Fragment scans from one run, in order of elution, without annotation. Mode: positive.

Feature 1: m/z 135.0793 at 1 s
83.0246   4%
84.0325   14%
93.0453   100%
94.0531   81%
107.0858   2%
135.0792   65%

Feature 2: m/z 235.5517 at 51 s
56.9656   6%
72.0814   6%
117.0335   4%
121.0286   3%
135.0440   9%
145.0278   8%
147.0436   8%
161.0120   5%
163.0385   100%
164.0417   8%
189.0069   7%
206.0331   5%
213.0061   5%
231.0171   19%

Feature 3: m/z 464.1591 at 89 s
103.0548   11%
131.0494   100%
163.0755   49%

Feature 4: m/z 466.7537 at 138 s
81.0705   11%
84.9998   3%
85.0291   5%
98.0970   8%
111.8523   3%
124.8538   3%
344.6939   3%
398.3405   4%
439.1444   3%
466.7530   100%

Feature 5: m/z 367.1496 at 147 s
64.9419   5%
67.0553   3%
100.1127   12%
210.0474   4%
367.1494   100%

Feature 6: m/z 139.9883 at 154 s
56.9657   4%
57.9357   4%
74.0971   100%
114.0891   15%
116.9720   21%

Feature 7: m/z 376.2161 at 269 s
317.1805   26%
335.1521   10%
335.1891   100%
353.2007   43%

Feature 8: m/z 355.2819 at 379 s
72.8778   6%
99.1004   7%
126.9934   7%
199.0110   7%
218.8679   14%
284.2849   7%
292.3535   7%
308.9000   30%
331.9169   10%
355.2816   100%

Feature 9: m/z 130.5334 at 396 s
59.0612   2%
72.0816   3%
72.9377   2%
77.9992   5%
87.0046   100%
96.0097   20%
113.9639   26%

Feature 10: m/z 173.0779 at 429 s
55.6244   5%
63.5972   5%
75.2542   6%
91.0297   10%
93.3094   7%
132.0556   13%
173.0785   100%

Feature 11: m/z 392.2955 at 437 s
67.0902   5%
87.0449   6%
89.0604   12%
90.0640   5%
125.9622   5%
149.0238   8%
150.0280   7%
151.0968   10%
392.2944   100%

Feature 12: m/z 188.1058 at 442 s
64.9283   10%
65.0270   15%
106.0532   82%
107.0610   27%
121.9666   17%
123.9648   38%
123.9823   30%
146.9806   8%
146.9981   15%
147.0670   21%
147.0795   57%
164.9918   18%
165.0089   100%
165.0777   8%

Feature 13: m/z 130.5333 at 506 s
72.9377   2%
77.9992   5%
87.0045   100%
96.0097   13%
113.9638   27%

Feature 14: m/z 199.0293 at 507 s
74.0971   7%
78.9975   4%
95.0979   2%
97.0079   20%
106.9921   26%
125.0025   100%
144.9653   2%
148.0188   2%
158.0027   24%
176.0132   39%

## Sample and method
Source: Solanum tuberosum
Acquired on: Orbitrap
Material: tuber skin (periderm)
Extract: methanol with 1% acetic acid
